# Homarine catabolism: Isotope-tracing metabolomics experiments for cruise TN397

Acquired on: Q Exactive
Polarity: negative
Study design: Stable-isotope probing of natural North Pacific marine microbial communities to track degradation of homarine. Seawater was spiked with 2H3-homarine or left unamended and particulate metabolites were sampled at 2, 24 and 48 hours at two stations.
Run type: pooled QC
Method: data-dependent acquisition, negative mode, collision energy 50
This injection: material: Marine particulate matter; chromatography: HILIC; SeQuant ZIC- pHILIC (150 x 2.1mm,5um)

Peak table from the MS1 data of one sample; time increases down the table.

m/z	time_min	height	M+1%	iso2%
109.0509	0.56	9.2e4	-	-
95.0603	0.56	9.1e4	-	-
61.1149	0.57	1.7e5	-	-
98.9657	0.59	2.9e5	-	-
248.7668	0.60	8.4e4	-	-
121.0509	0.61	5.4e5	7	-
123.0553	0.61	4.4e5	-	-
134.0350	0.61	3.9e5	-	-
61.0173	0.61	3.7e5	-	-
122.0349	0.61	3.6e5	-	-
61.0005	0.61	3.3e5	-	-
171.0670	0.61	3.1e5	-	-
159.0669	0.61	2.8e5	-	-
76.9868	0.61	2.4e5	-	-
122.0714	0.61	7.9e4	-	-
114.9352	0.62	1.9e5	-	-
61.0011	0.64	1.6e5	-	-
61.0174	0.65	3.4e5	-	-
82.9530	0.69	3.3e5	-	-
114.9352	0.69	1.7e5	-	-
87.0440	0.69	3.1e5	-	-
82.0287	0.71	4.9e5	-	-
61.1150	0.72	1.9e5	-	-
248.7646	0.73	7.6e4	-	-
61.0015	0.73	1.2e5	-	-
61.0171	0.74	3.9e5	-	-
95.0239	0.77	4.2e5	3	-
160.0621	0.77	1.3e5	-	-
94.0399	0.77	1.1e5	-	-
94.0035	0.77	7.3e4	-	-
61.9960	0.78	2.4e5	-	-
248.7662	0.78	7.9e4	-	-
110.0430	0.79	1.0e5	-	-
122.0349	0.79	3.7e5	5	-
98.9657	0.79	2.7e5	-	-
249.9702	0.79	1.4e5	-	-
80.9640	0.80	5.3e5	-	-
133.0510	0.81	5.1e5	-	-
147.0668	0.81	3.5e5	9	8
90.0086	0.81	3.3e5	-	-
157.0512	0.81	3.3e5	-	-
144.0558	0.81	2.0e5	-	-
172.0622	0.81	1.8e5	-	-
198.0782	0.81	1.4e5	-	-
119.0604	0.81	1.4e5	-	-
148.0620	0.81	1.1e5	-	-
133.0398	0.81	1.0e5	-	-
174.0779	0.81	1.0e5	-	-
158.0464	0.81	9.3e4	-	-
188.0935	0.81	7.8e4	-	-
142.0401	0.81	7.5e4	-	-
117.0197	0.81	7.5e4	-	-
158.0716	0.81	7.2e4	-	-
114.9352	0.81	1.8e5	-	-
213.0890	0.81	8.2e4	-	-
115.0291	0.81	8.0e4	-	-
61.1149	0.83	1.5e5	-	-
114.9352	0.83	1.7e5	-	-
86.0236	0.85	3.0e5	-	-
80.9640	0.86	4.7e5	-	-
82.0287	0.86	4.6e5	-	-
61.0174	0.90	2.2e5	-	-
114.9351	0.90	1.5e5	-	-
114.9351	0.92	1.4e5	-	-
61.0167	0.93	4.3e5	-	-
80.9640	0.94	4.6e5	-	-
114.9351	0.94	1.7e5	-	-
120.0192	0.94	7.3e4	-	-
66.0085	0.95	4.7e5	-	-
111.0553	0.95	4.5e5	7	-
95.0239	0.95	4.2e5	-	-
107.0240	0.95	2.6e5	-	-
100.0393	0.95	1.2e5	-	-
94.0399	0.95	1.2e5	-	-
137.0459	0.95	8.4e4	-	-
98.9657	0.96	2.5e5	-	-
121.0397	0.96	1.6e5	-	-
249.1800	0.96	9.8e4	-	-
106.0969	0.96	7.8e4	-	-
106.0978	0.97	9.2e4	-	-
61.9959	0.98	2.7e5	-	-
114.9352	0.99	1.5e5	-	-
80.9640	0.99	4.9e5	-	-
86.0236	0.99	3.9e5	-	-
98.0236	0.99	1.9e5	-	-
92.0324	0.99	1.2e5	-	-
80.9640	1.04	4.5e5	-	-
114.9352	1.04	1.6e5	-	-
82.0287	1.06	4.9e5	5	-
90.0086	1.06	2.9e5	-	-
122.0349	1.06	2.9e5	-	-
61.9959	1.06	2.6e5	-	-
107.0240	1.06	2.4e5	-	-
105.9824	1.06	8.8e4	-	-
248.7669	1.06	8.1e4	-	-
114.9352	1.08	1.6e5	-	-
61.0012	1.10	1.7e5	-	-
114.9352	1.10	1.9e5	-	-
80.9640	1.11	4.5e5	-	-
76.9868	1.13	2.2e5	-	-
